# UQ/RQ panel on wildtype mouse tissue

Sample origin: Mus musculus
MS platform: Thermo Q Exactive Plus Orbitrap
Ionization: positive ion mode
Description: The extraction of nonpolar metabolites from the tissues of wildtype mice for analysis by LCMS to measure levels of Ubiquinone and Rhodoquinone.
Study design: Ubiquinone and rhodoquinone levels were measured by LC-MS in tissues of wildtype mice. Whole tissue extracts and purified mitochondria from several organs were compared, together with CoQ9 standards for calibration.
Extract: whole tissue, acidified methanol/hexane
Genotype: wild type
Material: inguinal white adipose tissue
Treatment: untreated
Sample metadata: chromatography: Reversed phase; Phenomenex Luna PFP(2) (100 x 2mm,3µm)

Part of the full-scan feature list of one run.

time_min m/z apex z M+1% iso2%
8.19 657.5 2.3e4 - - -
8.19 815.6 2.0e4 - - -
8.19 717.5 1.9e4 - - -
8.19 771.6 1.6e4 - - -
8.19 844.7 1.4e4 - - -
8.19 700.5 1.0e4 - - -
8.19 727.6 1.0e4 - - -
8.20 638.6 2.5e4 1 37 -
8.20 824.6 1.1e4 - - -
8.20 873.7 1.2e4 - - -
8.20 681.5 4.4e4 - - -
8.20 628.5 2.7e4 - - -
8.20 903.7 1.9e4 - - -
8.20 994.8 1.3e4 1 71 -
8.20 605.5 3.0e4 - - -
8.20 957.3 2.0e4 - - -
8.20 604.6 1.9e4 - - -
8.21 904.9 4.3e4 - - -
8.21 668.6 4.2e4 - - -
8.21 615.6 4.1e4 - - -
8.21 656.5 1.2e4 - - -
8.21 852.7 1.1e4 - - -
8.21 943.7 3.3e4 - - -
8.21 610.6 2.7e4 - - -
8.21 843.7 2.3e4 - - -
8.21 601.5 2.0e4 - - -
8.21 659.5 1.7e4 - - -
8.21 684.4 1.0e4 - - -
8.21 927.7 4.7e4 - - -
8.21 615.6 4.5e4 - - -
8.21 773.6 2.2e4 - - -
8.21 675.5 2.0e4 - - -
8.21 993.7 9.9e3 - - -
8.22 638.6 2.3e4 - - -
8.22 601.5 1.7e4 - - -
8.22 668.6 3.5e4 - - -
8.22 958.3 1.5e4 - - -
8.22 696.7 2.6e4 - - -
8.22 888.8 2.2e4 - - -
8.22 957.8 1.6e4 - - -
